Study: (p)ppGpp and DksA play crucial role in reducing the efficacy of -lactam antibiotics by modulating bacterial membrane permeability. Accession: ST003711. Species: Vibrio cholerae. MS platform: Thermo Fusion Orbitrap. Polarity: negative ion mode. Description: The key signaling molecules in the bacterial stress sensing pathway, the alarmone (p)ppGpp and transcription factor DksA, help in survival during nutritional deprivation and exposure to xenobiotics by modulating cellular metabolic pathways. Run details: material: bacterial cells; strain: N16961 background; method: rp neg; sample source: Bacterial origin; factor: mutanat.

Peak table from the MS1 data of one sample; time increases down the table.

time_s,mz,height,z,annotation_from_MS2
233,352.051,1.1e5,-,
235,267.074,1.6e7,1,
235,535.154,1.6e6,-,C20H23N8O10-
235,330.069,9.3e5,1,C10H12N5O8-
235,335.061,6.6e5,-,
235,303.050,4.2e5,-,
235,268.071,2.1e5,-,
235,305.047,1.3e5,-,
235,135.031,6.7e4,-,
235,313.079,6.2e4,-,
237,282.085,8.2e6,1,
237,550.165,1.2e6,-,
237,328.090,5.9e5,1,C11H14N5O7-
237,345.080,3.9e5,-,
237,596.171,3.5e5,-,
237,318.061,2.8e5,-,
237,572.147,1.8e5,-,
237,613.161,1.8e5,-,
237,586.142,1.5e5,-,
237,283.082,1.3e5,-,
237,580.130,9.4e4,-,
237,320.058,8.1e4,-,
237,572.625,7.5e4,-,
237,150.042,5.0e4,-,
238,350.072,5.0e5,1,
238,427.007,7.7e4,-,
238,367.062,6.4e4,-,
238,418.059,6.4e4,-,
238,340.043,4.6e4,-,
240,119.947,3.8e4,-,
242,438.584,1.1e6,2,
242,878.176,6.8e4,1,
242,603.661,5.5e4,2,
242,102.957,4.4e4,-,
244,373.100,1.6e5,-,
244,189.858,5.8e4,-,
246,219.845,5.4e4,-,
246,285.909,3.9e4,-,
247,251.079,4.2e5,-,Deoxyinosine; C10H12N4O4 [M-H]-
247,266.090,2.0e5,-,C10H12N5O4-
247,87.009,8.5e4,-,
247,111.020,4.6e4,-,
247,319.066,4.1e4,-,
249,374.087,1.1e5,-,C12H17N5O7P-
249,257.078,1.0e5,-,
249,303.084,9.4e4,-,C11H15N2O8-
249,158.978,5.5e4,-,
249,239.903,4.9e4,-,
249,215.869,4.0e4,-,
251,265.851,4.3e4,-,
253,162.839,6.7e4,-,
253,243.051,5.3e4,-,
253,119.947,5.1e4,-,
254,588.656,3.2e5,2,
254,160.842,7.1e4,-,
254,462.067,6.1e4,1,
256,158.978,5.7e4,-,
260,595.664,3.8e6,2,
260,283.069,6.8e5,1,
260,606.655,3.1e5,2,
260,622.120,2.9e5,2,
260,261.055,1.5e5,-,C9H13N2O5S-
260,806.343,1.1e5,1,
260,187.861,9.3e4,-,
260,255.822,8.9e4,-,
260,617.646,8.4e4,2,
260,257.819,7.6e4,-,
260,633.111,4.4e4,2,
260,115.921,4.0e4,-,
263,274.093,4.3e6,1,C11H16NO7-
263,337.089,4.5e5,-,
263,342.081,3.0e5,-,C12H17NNaO9-
263,310.070,7.7e4,-,
263,359.071,6.6e4,-,
263,410.068,5.2e4,-,
263,332.052,3.6e4,-,
265,735.306,5.8e4,-,
269,303.084,1.5e5,-,C11H15N2O8-
269,320.074,1.4e5,-,
269,115.921,4.2e4,-,
272,477.173,1.6e5,-,
272,96.960,4.2e4,-,
272,101.024,4.0e4,-,
274,382.551,8.8e4,2,
274,131.035,4.0e4,-,
276,806.343,3.8e5,1,
276,828.325,6.9e4,-,
276,189.858,5.0e4,-,
276,296.100,4.4e4,-,
279,217.119,4.4e4,-,
285,646.258,1.6e5,-,
285,119.947,5.4e4,-,
285,115.921,5.2e4,-,
286,243.051,4.6e5,1,C10H11O7-
286,259.130,9.5e4,1,
286,122.025,7.4e4,-,
286,258.146,5.0e4,-,
288,80.975,8.4e4,-,
288,535.085,4.3e4,2,
292,101.024,4.3e4,-,
